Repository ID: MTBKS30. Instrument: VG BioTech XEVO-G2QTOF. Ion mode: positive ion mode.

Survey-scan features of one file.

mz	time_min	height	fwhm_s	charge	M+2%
252.151	2.20	5.6e1	2	-	-
135.041	2.20	1.4e2	1	-	-
163.038	2.21	8.3e2	3	1	-
145.026	2.21	1.5e2	2	-	-
89.041	2.21	8.9e1	2	-	-
251.140	2.21	9.7e2	2	1	-
89.036	2.21	3.5e1	2	-	-
145.030	2.22	2.0e2	1	-	-
72.082	2.22	1.4e2	2	-	-
107.048	2.22	6.5e1	2	-	-
117.035	2.22	1.6e2	2	-	-
135.046	2.22	1.4e2	1	-	-
234.113	2.22	9.5e1	3	-	-
120.080	2.27	1.5e3	2	-	-
166.086	2.27	3.5e2	2	-	-
103.053	2.28	1.5e2	2	-	-
145.025	2.41	2.2e2	2	-	-
163.039	2.42	1.2e3	3	1	-
135.044	2.42	2.2e2	2	-	-
72.079	2.42	1.2e2	1	-	-
251.139	2.42	1.1e3	3	1	-
234.111	2.42	3.5e2	2	-	-
89.106	2.42	2.5e2	2	-	-
145.028	2.43	3.3e2	4	1	-
117.035	2.43	1.8e2	2	-	-
72.082	2.44	1.2e2	2	-	-
135.038	2.45	1.1e2	2	-	-
89.104	2.47	8.9e1	2	-	-
177.054	2.67	6.2e2	3	-	-
89.037	2.68	7.6e1	3	-	-
265.156	2.68	5.5e2	3	-	-
145.027	2.68	4.4e2	3	-	-
89.106	2.68	8.2e1	2	-	-
709.194	2.74	3.4e1	1	-	-
118.064	2.78	9.3e1	2	-	-
146.059	2.79	1.9e2	3	-	-
188.067	2.81	1.1e2	3	-	-
145.029	2.90	1.7e2	1	-	-
304.055	2.94	1.2e2	1	-	-
465.093	2.94	1.1e2	2	-	-
303.046	2.95	1.2e2	1	-	-
63.023	3.06	3.9e1	5	-	-
107.050	3.07	2.2e2	4	-	-
77.039	3.07	6.9e1	4	-	-
163.038	3.08	5.2e3	4	1	-
145.027	3.08	2.2e3	4	1	-
135.044	3.08	1.6e3	4	1	-
117.033	3.08	1.4e3	4	1	-
89.038	3.09	9.3e2	6	1	-
79.051	3.10	1.0e2	2	-	-
79.055	3.12	8.1e1	5	-	-
117.035	3.19	1.1e2	3	-	-
147.045	3.19	5.9e1	1	-	-
135.044	3.25	6.3e1	6	-	-
164.042	3.37	2.0e2	2	-	-
135.043	3.39	4.0e2	4	-	-
163.038	3.40	1.3e3	4	-	-
145.028	3.40	5.9e2	4	-	-
117.032	3.40	4.2e2	4	-	-
89.037	3.40	2.3e2	4	-	-
87.097	3.52	7.5e1	2	-	-
235.180	3.53	1.5e3	4	1	-
86.096	3.53	1.1e3	4	-	-
852.268	3.63	4.1e1	1	-	-
803.186	3.64	6.8e1	2	-	-
933.252	3.64	1.9e2	3	1	-
804.211	3.64	6.0e1	2	-	-
932.261	3.65	4.6e2	1	-	-
803.198	3.65	9.8e1	3	-	-
934.227	3.65	1.2e2	1	-	-
933.279	3.65	1.1e2	2	-	-
932.243	3.66	4.3e2	3	-	-
935.239	3.67	6.9e1	2	-	-
934.260	3.67	9.1e1	4	-	-
932.197	3.69	8.3e1	3	-	-
917.249	3.74	3.9e2	1	-	-
93.067	3.76	6.8e1	2	-	-
124.111	3.77	6.2e2	3	1	-
224.165	3.77	1.4e3	3	1	-
93.070	3.79	5.8e1	3	-	-
94.074	3.79	3.0e1	2	-	-
465.105	3.91	1.3e2	2	-	-
611.142	3.91	8.9e1	2	-	-
304.058	3.91	1.6e2	3	-	-
303.051	3.92	9.5e2	3	-	-
612.182	3.92	5.7e1	3	-	-
303.049	4.08	7.3e2	2	-	-
153.020	4.11	2.0e2	3	-	-
286.040	4.11	6.4e1	2	-	-
287.056	4.11	1.2e4	4	1	4
449.108	4.11	2.9e3	4	1	-
153.011	4.11	7.3e1	3	-	-
135.043	4.12	4.2e1	2	-	-
153.016	4.13	2.0e2	2	-	-
289.068	4.13	2.0e2	4	-	-
609.162	4.31	2.7e2	4	1	-
493.187	4.32	6.4e1	2	-	-
511.196	4.32	4.4e1	3	-	-
627.172	4.32	7.6e1	1	-	-
648.208	4.43	2.9e2	2	-	-
650.194	4.44	3.0e1	2	-	-
271.059	4.49	7.4e2	1	1	-
301.072	4.58	5.1e2	3	1	-
463.125	4.59	1.7e2	2	-	-
632.215	4.65	2.4e2	2	-	-
632.231	4.65	1.7e2	3	-	-
632.206	4.66	2.9e2	2	1	-
615.208	4.67	4.0e1	2	-	-
820.293	4.74	8.0e1	1	-	-
689.240	4.74	5.7e1	3	-	-
648.210	4.77	8.5e2	3	-	-
509.185	4.77	1.0e2	3	-	-
491.168	4.77	3.8e1	3	-	-
836.293	4.80	1.9e2	3	-	-
834.276	4.81	1.3e3	2	-	-
836.270	4.81	2.0e2	3	1	-
145.060	4.81	1.9e2	2	-	-
145.069	4.82	3.9e1	4	-	-
835.289	4.82	6.9e2	2	-	-
274.102	4.82	1.2e2	2	-	-
179.046	4.83	8.1e1	2	-	-
509.168	4.85	6.4e1	2	-	-
777.241	4.88	5.3e2	3	-	-
779.250	4.89	1.1e2	1	-	-
509.193	5.06	6.6e1	2	-	-
509.167	5.07	9.5e1	4	-	-
607.153	5.07	1.4e2	4	-	-
509.184	5.18	2.6e2	4	1	-
491.166	5.18	6.1e1	2	-	-
592.159	5.30	1.8e2	5	-	-
159.080	5.32	7.3e1	2	-	-
591.152	5.33	4.1e2	6	-	-
592.170	5.33	1.3e2	6	-	-
451.172	5.33	6.8e1	5	-	-
493.193	5.34	3.4e2	3	1	-
591.167	5.34	1.7e2	6	-	-
475.177	5.34	1.6e2	3	-	-
261.124	5.43	3.0e1	1	-	-
527.191	5.53	1.2e3	6	1	9
463.184	5.53	6.1e1	5	-	-
528.201	5.54	4.6e2	4	1	-
499.200	5.55	1.0e2	3	-	-
509.187	5.56	3.2e2	6	-	-
463.170	5.56	2.7e1	6	-	-
159.080	5.56	5.5e1	2	-	-
491.171	5.58	9.4e1	4	-	-
509.195	5.60	8.3e1	2	-	-
511.199	5.69	3.8e1	2	-	-
609.172	5.86	4.7e2	1	-	-
591.155	5.86	1.2e2	3	-	-
483.201	5.87	1.3e3	4	1	-
610.169	5.88	2.7e2	3	1	-
465.196	5.88	2.0e2	3	-	-
494.196	5.88	1.4e2	4	-	-
511.203	5.88	1.2e2	3	-	-
609.134	5.89	8.1e1	5	-	-
447.187	5.91	4.9e1	5	-	-
609.162	5.91	5.9e2	4	-	-
484.191	5.91	1.2e2	4	-	-
483.207	5.99	6.4e1	2	-	-
491.168	6.02	1.3e2	2	-	-
509.195	6.03	9.6e1	2	-	-
491.179	6.03	1.1e2	3	-	-
491.168	6.61	9.9e1	2	-	-
527.196	6.62	4.7e2	2	-	-
509.184	6.62	2.9e2	2	-	-
528.193	6.62	1.5e2	4	-	-
465.158	6.62	7.7e1	2	-	-
509.168	6.64	1.4e2	2	-	-
171.076	6.64	3.5e1	2	-	-
494.187	7.70	9.7e1	3	-	-
511.199	7.71	7.9e2	4	1	-
493.194	7.71	3.4e2	4	-	-
493.186	7.72	4.6e2	2	-	-
513.192	7.73	9.2e1	2	-	-
495.200	7.73	5.6e1	1	-	-
512.204	7.74	2.3e2	2	-	-
451.170	7.74	5.3e1	3	-	-
249.256	10.91	6.8e1	1	-	-
124.113	11.02	2.5e2	4	-	-
93.069	11.18	5.4e1	7	-	-
225.169	11.23	1.5e2	5	-	-
124.114	11.26	1.5e2	4	-	-
225.163	11.29	4.0e1	8	-	-
226.180	11.36	1.2e2	3	-	-
124.110	11.37	2.1e2	7	-	-
225.168	11.57	8.1e1	14	-	-
93.071	11.65	4.2e1	8	-	-
124.109	11.77	1.3e2	6	-	-
93.067	11.78	5.8e1	4	-	-
338.342	11.86	2.9e3	4	1	-
303.303	11.86	2.0e2	4	-	-
95.085	11.86	1.6e2	4	-	-
149.133	11.86	1.1e2	4	-	-
240.233	11.86	4.4e1	5	-	-
69.069	11.90	8.1e1	4	-	-
124.108	11.97	1.0e2	2	-	-
224.169	11.98	1.8e2	5	-	-
224.176	12.19	5.3e1	4	-	-
93.066	12.21	4.9e1	6	-	-
224.164	12.25	3.1e2	11	-	-
226.178	12.26	3.7e1	6	-	-
224.167	12.33	2.8e2	16	-	-
124.114	12.44	1.1e2	6	-	-
93.072	12.63	5.4e1	4	-	-
124.111	12.65	1.3e2	9	-	-
111.019	12.92	5.6e1	3	-	-
97.967	13.29	8.7e1	4	-	-
97.966	13.55	4.4e1	4	-	-
97.968	13.60	6.1e1	2	-	-
97.967	14.80	3.4e1	6	-	-
